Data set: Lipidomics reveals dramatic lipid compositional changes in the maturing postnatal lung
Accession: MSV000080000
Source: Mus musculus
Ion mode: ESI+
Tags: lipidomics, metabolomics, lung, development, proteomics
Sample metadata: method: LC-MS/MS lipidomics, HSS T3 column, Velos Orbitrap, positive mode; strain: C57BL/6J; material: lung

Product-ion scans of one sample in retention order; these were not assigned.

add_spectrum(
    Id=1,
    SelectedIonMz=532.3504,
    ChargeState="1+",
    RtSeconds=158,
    peaks=[(319.1066, 35), (375.1692, 999), (431.2312, 786), (487.2933, 249), (532.3519, 47)]
)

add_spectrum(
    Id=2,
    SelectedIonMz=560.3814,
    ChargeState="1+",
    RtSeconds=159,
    peaks=[(388.3323, 112), (403.1153, 999), (417.1417, 121), (435.2927, 263), (479.4207, 115), (497.1916, 366), (515.1328, 585), (525.3123, 111), (542.3203, 202), (543.3350, 237)]
)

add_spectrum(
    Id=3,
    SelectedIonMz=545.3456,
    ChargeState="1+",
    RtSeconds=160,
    peaks=[(420.4977, 135), (464.5032, 189), (471.3335, 206), (482.3199, 260), (483.1294, 222), (499.7822, 538), (500.4026, 999), (513.1111, 201), (527.3204, 966), (528.2979, 369)]
)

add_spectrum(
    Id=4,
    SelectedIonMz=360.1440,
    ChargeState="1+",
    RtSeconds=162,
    peaks=[(203.0134, 999), (297.0446, 146), (314.9673, 275), (342.1267, 45), (343.1167, 68)]
)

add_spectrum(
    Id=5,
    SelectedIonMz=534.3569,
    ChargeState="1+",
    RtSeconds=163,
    peaks=[(432.2223, 81), (433.2056, 184), (488.3130, 168), (489.2953, 999), (490.1671, 20), (499.3286, 24), (516.3222, 26), (517.2535, 314)]
)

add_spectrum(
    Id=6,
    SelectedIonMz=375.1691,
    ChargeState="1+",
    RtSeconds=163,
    peaks=[(263.0450, 506), (319.1071, 999), (375.1699, 498)]
)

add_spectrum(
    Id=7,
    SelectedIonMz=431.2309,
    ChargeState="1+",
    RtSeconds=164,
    peaks=[(318.8646, 26), (320.8673, 39), (368.2153, 26), (375.1009, 999), (375.9315, 28), (386.1846, 119), (413.2589, 43), (422.1858, 108), (422.8560, 48)]
)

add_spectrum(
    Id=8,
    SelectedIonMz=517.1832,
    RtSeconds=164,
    peaks=[(360.1135, 907), (363.1626, 632), (392.3214, 655), (436.1710, 268), (454.2451, 336), (471.2367, 309), (472.2621, 999), (473.2230, 301), (499.2235, 979), (500.2119, 402)]
)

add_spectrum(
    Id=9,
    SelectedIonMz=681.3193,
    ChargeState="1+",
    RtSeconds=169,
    peaks=[(93.0695, 21), (116.9672, 309), (184.0720, 134), (195.0345, 999), (299.1380, 33)]
)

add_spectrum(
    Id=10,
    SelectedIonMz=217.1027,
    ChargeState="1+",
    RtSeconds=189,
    peaks=[(135.0040, 999), (146.0868, 178), (155.0448, 858), (157.1676, 121), (158.9329, 109), (173.0991, 776), (175.0741, 298), (175.8965, 257), (185.1971, 100), (199.0637, 952)]
)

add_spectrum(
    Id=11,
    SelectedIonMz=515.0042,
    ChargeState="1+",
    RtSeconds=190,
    peaks=[(104.9917, 356), (186.9939, 999), (268.9962, 477)]
)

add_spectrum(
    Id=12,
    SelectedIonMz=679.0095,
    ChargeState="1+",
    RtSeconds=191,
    peaks=[(104.9915, 102), (186.9938, 427), (268.9962, 999)]
)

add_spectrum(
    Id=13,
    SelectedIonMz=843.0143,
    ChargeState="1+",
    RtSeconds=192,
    peaks=[(515.0817, 263), (597.0132, 57), (677.7646, 42), (678.9653, 999), (679.7722, 21), (761.0176, 550)]
)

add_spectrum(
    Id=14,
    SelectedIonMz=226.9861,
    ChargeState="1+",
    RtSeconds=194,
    peaks=[(63.0338, 82), (83.0965, 35), (109.1203, 76), (111.1512, 48), (125.1212, 67), (144.8966, 999), (149.0664, 32), (169.1505, 40), (177.1297, 48), (209.1334, 587)]
)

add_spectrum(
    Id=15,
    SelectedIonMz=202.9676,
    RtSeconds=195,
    peaks=[(108.9385, 550), (116.0414, 461), (120.9730, 652), (143.1143, 999), (144.1525, 183), (145.0077, 61), (159.1660, 68), (161.0888, 127), (162.8401, 157), (174.9850, 264)]
)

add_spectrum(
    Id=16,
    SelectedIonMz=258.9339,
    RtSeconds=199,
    peaks=[(94.9552, 999), (136.9202, 248), (146.9735, 28), (149.1108, 26), (175.0533, 39), (176.9285, 286), (185.0336, 36), (199.0255, 27), (213.0845, 30), (240.9988, 76)]
)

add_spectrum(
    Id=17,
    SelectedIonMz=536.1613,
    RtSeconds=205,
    peaks=[(149.0437, 388), (167.0542, 137), (221.0824, 94), (223.0619, 81), (281.0490, 535), (299.0594, 999), (341.0157, 74), (344.9736, 147), (359.0252, 140), (415.0337, 519)]
)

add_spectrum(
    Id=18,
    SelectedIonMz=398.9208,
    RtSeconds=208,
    peaks=[(241.1096, 50), (255.2114, 478), (269.2283, 62), (273.2200, 103), (299.1515, 289), (300.9177, 89), (355.3309, 54), (357.3499, 52), (363.2815, 97), (381.2295, 999)]
)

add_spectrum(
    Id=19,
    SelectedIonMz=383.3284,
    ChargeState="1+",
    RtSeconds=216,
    peaks=[(163.1605, 218), (171.1095, 113), (175.0755, 107), (189.0468, 136), (239.2656, 121), (247.1539, 682), (271.2348, 253), (355.4327, 272), (365.2297, 999), (366.2097, 213)]
)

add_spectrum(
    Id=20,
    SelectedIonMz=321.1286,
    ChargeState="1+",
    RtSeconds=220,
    peaks=[(113.0598, 113), (149.1435, 117), (211.0120, 91), (237.1104, 82), (239.1749, 73), (271.0977, 176), (276.1725, 115), (276.9865, 100), (289.0278, 97), (303.2367, 999)]
)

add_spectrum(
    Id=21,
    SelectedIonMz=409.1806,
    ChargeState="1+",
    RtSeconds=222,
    peaks=[(251.0718, 371), (350.0356, 226), (364.2650, 447), (365.1331, 171), (373.1662, 223), (374.2822, 172), (377.2602, 159), (391.2493, 839), (392.0215, 663), (400.2748, 999)]
)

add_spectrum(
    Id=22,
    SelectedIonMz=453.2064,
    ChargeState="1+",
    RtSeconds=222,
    peaks=[(100.1115, 20), (144.9262, 12), (209.1632, 51), (210.1474, 60), (226.1887, 16), (251.1482, 9), (326.2796, 24), (336.2269, 33), (435.3300, 107), (453.2070, 999)]
)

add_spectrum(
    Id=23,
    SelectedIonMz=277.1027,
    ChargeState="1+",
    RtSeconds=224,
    peaks=[(147.0841, 101), (201.0575, 79), (203.1128, 260), (208.2184, 88), (217.1286, 92), (219.7895, 107), (231.1510, 189), (232.0930, 90), (259.2049, 999), (260.1671, 161)]
)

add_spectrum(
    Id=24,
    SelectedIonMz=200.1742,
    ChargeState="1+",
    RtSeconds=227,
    peaks=[(74.0366, 35), (84.0577, 221), (131.0666, 50), (140.0749, 34), (141.1763, 95), (143.0746, 999), (154.1790, 31), (157.0995, 386), (169.1544, 131), (183.1041, 43)]
)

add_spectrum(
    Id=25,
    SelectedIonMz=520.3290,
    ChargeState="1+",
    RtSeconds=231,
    peaks=[(233.0965, 109), (273.9496, 174), (411.1845, 160), (415.9388, 167), (441.3444, 95), (457.1823, 101), (461.0273, 173), (475.2112, 238), (502.1236, 147), (503.2404, 999)]
)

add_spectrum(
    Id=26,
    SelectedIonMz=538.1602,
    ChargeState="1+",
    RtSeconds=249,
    peaks=[(149.0439, 710), (167.0546, 263), (281.0495, 368), (283.0465, 393), (299.0598, 881), (300.0603, 425), (301.0570, 999), (346.9714, 291), (361.0238, 188), (417.0315, 719)]
)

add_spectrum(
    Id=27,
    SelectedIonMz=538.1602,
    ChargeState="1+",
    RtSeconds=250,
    peaks=[(281.0247, 67), (282.1065, 27), (283.0567, 107), (413.8346, 27), (493.6002, 27), (505.1134, 316), (520.3447, 96), (521.0997, 999)]
)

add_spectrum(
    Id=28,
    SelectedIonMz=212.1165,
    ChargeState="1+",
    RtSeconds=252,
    peaks=[(142.0586, 104), (152.1740, 207), (153.1611, 218), (156.1370, 71), (170.1175, 102), (176.0928, 92), (180.0890, 999), (182.2116, 104), (194.0762, 331), (195.1737, 229)]
)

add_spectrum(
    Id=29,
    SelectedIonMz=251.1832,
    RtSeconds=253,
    peaks=[(117.0743, 957), (120.0349, 259), (135.0955, 163), (154.0886, 129), (175.0558, 924), (191.1938, 174), (193.2173, 117), (205.1737, 202), (215.1161, 134), (233.1774, 999)]
)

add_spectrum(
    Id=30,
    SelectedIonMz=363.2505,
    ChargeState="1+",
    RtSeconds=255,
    peaks=[(149.1019, 157), (247.0521, 999), (257.1939, 75), (265.0752, 222), (288.9497, 64), (305.0410, 56), (305.9078, 58), (317.2722, 111), (345.2176, 290), (346.0592, 131)]
)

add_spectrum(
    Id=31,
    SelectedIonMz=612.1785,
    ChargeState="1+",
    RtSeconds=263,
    peaks=[(149.0436, 272), (221.0825, 287), (239.0927, 154), (285.0072, 368), (287.0052, 309), (299.0579, 176), (301.0575, 175), (355.0673, 601), (356.0681, 374), (357.0650, 999)]
)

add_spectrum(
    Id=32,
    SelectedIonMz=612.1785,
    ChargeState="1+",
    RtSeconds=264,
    peaks=[(220.9577, 62), (344.1990, 61), (354.9635, 605), (356.0871, 405), (356.9871, 999), (373.1126, 117), (455.1827, 120), (579.1126, 216), (594.5784, 89), (595.3141, 124)]
)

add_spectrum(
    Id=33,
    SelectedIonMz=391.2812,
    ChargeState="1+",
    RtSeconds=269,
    peaks=[(113.0627, 276), (148.9821, 999), (166.9803, 189), (261.0683, 214), (279.0598, 944), (373.1691, 59), (374.1122, 34)]
)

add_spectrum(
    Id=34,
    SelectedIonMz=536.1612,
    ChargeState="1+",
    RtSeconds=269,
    peaks=[(149.0438, 479), (167.0543, 179), (221.0827, 95), (223.0622, 88), (239.0934, 73), (281.0492, 536), (299.0597, 999), (344.9741, 247), (359.0256, 148), (415.0341, 409)]
)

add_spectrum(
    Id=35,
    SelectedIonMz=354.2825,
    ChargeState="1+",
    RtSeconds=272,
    peaks=[(103.0716, 999), (175.0590, 714), (208.1430, 47), (211.0505, 37), (295.1065, 103), (296.9838, 34), (308.0626, 33), (309.1811, 785), (336.2623, 355), (337.1917, 539)]
)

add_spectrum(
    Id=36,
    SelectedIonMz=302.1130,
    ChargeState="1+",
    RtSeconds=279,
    peaks=[(202.9176, 111), (215.0256, 119), (220.9295, 206), (233.1627, 156), (240.2104, 115), (241.1928, 233), (257.0194, 842), (267.2303, 210), (284.1926, 727), (285.0647, 999)]
)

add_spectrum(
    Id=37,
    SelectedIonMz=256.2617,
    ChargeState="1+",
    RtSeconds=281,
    peaks=[(159.0444, 715), (183.1203, 169), (184.1895, 128), (187.1308, 218), (196.9919, 392), (199.1140, 172), (200.0940, 361), (220.1985, 272), (238.2766, 999), (239.2269, 434)]
)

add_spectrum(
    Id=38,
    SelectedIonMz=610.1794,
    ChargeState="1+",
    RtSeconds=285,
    peaks=[(149.0438, 156), (221.0826, 224), (239.0931, 159), (281.0490, 102), (285.0078, 305), (299.0597, 219), (355.0675, 999), (400.9821, 96), (415.0342, 85), (418.9918, 86)]
)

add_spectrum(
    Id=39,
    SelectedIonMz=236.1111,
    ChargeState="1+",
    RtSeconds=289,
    peaks=[(124.1550, 304), (138.0615, 127), (139.0314, 117), (159.0332, 999), (179.1733, 178), (193.1631, 88), (195.0699, 291), (200.1480, 95), (218.1505, 260), (219.0916, 262)]
)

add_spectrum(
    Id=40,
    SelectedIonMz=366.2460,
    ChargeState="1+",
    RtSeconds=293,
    peaks=[(97.0669, 334), (113.1294, 130), (247.2306, 439), (264.1469, 372), (289.1225, 288), (308.8726, 243), (321.1990, 237), (334.2426, 589), (348.1524, 714), (349.1630, 999)]
)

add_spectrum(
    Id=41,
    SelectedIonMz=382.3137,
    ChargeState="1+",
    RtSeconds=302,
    peaks=[(103.0716, 974), (175.0194, 728), (284.3534, 222), (300.7717, 244), (319.3141, 483), (337.1521, 999), (347.2926, 231), (350.1831, 272), (364.2372, 766), (365.2441, 766)]
)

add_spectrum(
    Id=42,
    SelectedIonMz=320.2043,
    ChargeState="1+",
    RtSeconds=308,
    peaks=[(201.0397, 284), (232.1595, 999), (251.1486, 373), (260.3037, 451), (261.0241, 736), (263.0353, 305), (275.2762, 448), (278.9982, 428), (302.2283, 551), (303.1448, 713)]
)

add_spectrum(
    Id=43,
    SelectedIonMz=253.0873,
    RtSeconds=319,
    peaks=[(138.0741, 228), (156.1279, 71), (178.1359, 113), (192.9606, 119), (195.0886, 97), (196.1589, 523), (207.2393, 111), (217.2012, 164), (235.1033, 999), (236.1263, 287)]
)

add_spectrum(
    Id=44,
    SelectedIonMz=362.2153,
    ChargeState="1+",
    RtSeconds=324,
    peaks=[(148.9964, 257), (233.1332, 105), (247.0910, 999), (261.0692, 104), (265.1573, 341), (303.8311, 102), (305.1710, 139), (318.1901, 120), (319.1401, 90), (345.1829, 309)]
)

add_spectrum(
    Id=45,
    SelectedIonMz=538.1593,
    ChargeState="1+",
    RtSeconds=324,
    peaks=[(149.0437, 677), (167.0539, 303), (281.0489, 448), (283.0459, 509), (299.0591, 910), (300.0598, 309), (301.0568, 999), (346.9720, 279), (361.0231, 245), (417.0312, 760)]
)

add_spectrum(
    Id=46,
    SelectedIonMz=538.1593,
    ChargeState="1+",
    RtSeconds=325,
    peaks=[(281.0012, 65), (282.0495, 41), (282.9918, 168), (475.3094, 29), (504.4471, 65), (505.0931, 400), (519.9749, 55), (521.1181, 999)]
)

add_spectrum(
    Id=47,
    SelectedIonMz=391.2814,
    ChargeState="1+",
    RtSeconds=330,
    peaks=[(113.0518, 396), (148.9339, 861), (166.9842, 251), (261.1345, 254), (279.1038, 999), (328.2375, 25), (330.9176, 52), (332.9762, 27), (355.3117, 34), (373.1522, 60)]
)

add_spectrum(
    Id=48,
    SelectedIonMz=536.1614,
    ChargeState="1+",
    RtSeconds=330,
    peaks=[(149.0438, 475), (167.0544, 158), (221.0827, 90), (223.0621, 82), (281.0492, 536), (299.0597, 999), (341.0162, 71), (344.9741, 222), (359.0261, 150), (415.0341, 416)]
)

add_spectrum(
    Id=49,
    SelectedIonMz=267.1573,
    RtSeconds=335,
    peaks=[(123.0634, 57), (169.1269, 197), (207.2259, 96), (209.1573, 91), (210.1624, 142), (211.0490, 127), (221.2218, 77), (225.2377, 111), (249.1084, 999), (250.2700, 104)]
)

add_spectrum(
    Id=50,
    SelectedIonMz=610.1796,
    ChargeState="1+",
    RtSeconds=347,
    peaks=[(149.0439, 153), (221.0826, 247), (239.0930, 148), (281.0493, 131), (285.0078, 303), (299.0595, 233), (355.0675, 999), (400.9817, 92), (415.0335, 73), (418.9928, 82)]
)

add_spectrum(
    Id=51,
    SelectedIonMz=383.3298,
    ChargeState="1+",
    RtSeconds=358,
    peaks=[(103.0616, 116), (135.0917, 139), (163.0892, 104), (165.1784, 105), (247.1371, 632), (325.2353, 109), (338.1684, 144), (365.2358, 999), (366.3048, 119), (383.3275, 591)]
)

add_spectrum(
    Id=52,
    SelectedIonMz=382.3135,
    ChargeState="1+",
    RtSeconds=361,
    peaks=[(103.0271, 999), (175.0831, 483), (232.1754, 285), (284.2919, 177), (337.2216, 614), (338.1135, 144), (338.9618, 157), (347.2358, 196), (364.2187, 524), (365.2020, 511)]
)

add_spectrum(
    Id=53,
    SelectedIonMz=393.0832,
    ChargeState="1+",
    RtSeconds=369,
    peaks=[(154.9439, 99), (280.2163, 135), (283.0091, 70), (319.2798, 76), (330.2195, 58), (333.1021, 72), (334.0342, 91), (336.9346, 999), (348.4301, 100), (375.2096, 232)]
)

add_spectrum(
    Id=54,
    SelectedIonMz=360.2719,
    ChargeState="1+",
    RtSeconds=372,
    peaks=[(84.9806, 339), (145.0463, 354), (181.1012, 318), (199.1681, 167), (283.1575, 701), (297.1485, 306), (301.1501, 999), (315.1990, 616), (342.2737, 220), (343.1359, 213)]
)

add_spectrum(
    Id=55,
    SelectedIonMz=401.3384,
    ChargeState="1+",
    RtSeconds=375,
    peaks=[(175.1942, 55), (253.1199, 76), (257.1079, 55), (271.0861, 87), (325.1567, 61), (339.2285, 54), (341.2000, 84), (365.2343, 382), (383.3095, 999), (384.3344, 160)]
)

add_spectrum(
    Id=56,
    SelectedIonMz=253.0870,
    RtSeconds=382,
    peaks=[(138.1320, 210), (178.0663, 173), (193.1617, 154), (195.0863, 108), (196.1207, 651), (207.1765, 47), (211.0411, 134), (217.1042, 142), (235.1392, 999), (236.1988, 423)]
)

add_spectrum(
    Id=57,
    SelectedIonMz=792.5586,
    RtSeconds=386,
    peaks=[(605.6118, 144), (606.5538, 148), (607.4977, 999), (651.6023, 125), (774.8828, 47)]
)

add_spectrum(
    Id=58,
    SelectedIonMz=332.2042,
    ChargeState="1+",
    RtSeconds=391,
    peaks=[(98.9830, 95), (109.8595, 64), (113.0586, 72), (113.8752, 54), (230.1606, 64), (248.1992, 293), (276.9113, 69), (290.2455, 999)]
)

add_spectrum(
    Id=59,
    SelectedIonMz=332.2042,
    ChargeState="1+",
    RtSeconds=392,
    peaks=[(113.0335, 154), (253.8896, 209), (269.1810, 449), (274.1179, 165), (275.1185, 149), (287.2187, 952), (288.0181, 148), (290.1774, 694), (314.1455, 665), (315.2056, 999)]
)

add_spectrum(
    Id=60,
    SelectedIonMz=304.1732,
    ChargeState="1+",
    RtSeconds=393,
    peaks=[(113.1245, 214), (199.0929, 31), (241.2686, 35), (244.2510, 33), (245.0281, 33), (259.2197, 96), (260.1517, 28), (262.1798, 34), (286.1614, 155), (287.0755, 999)]
)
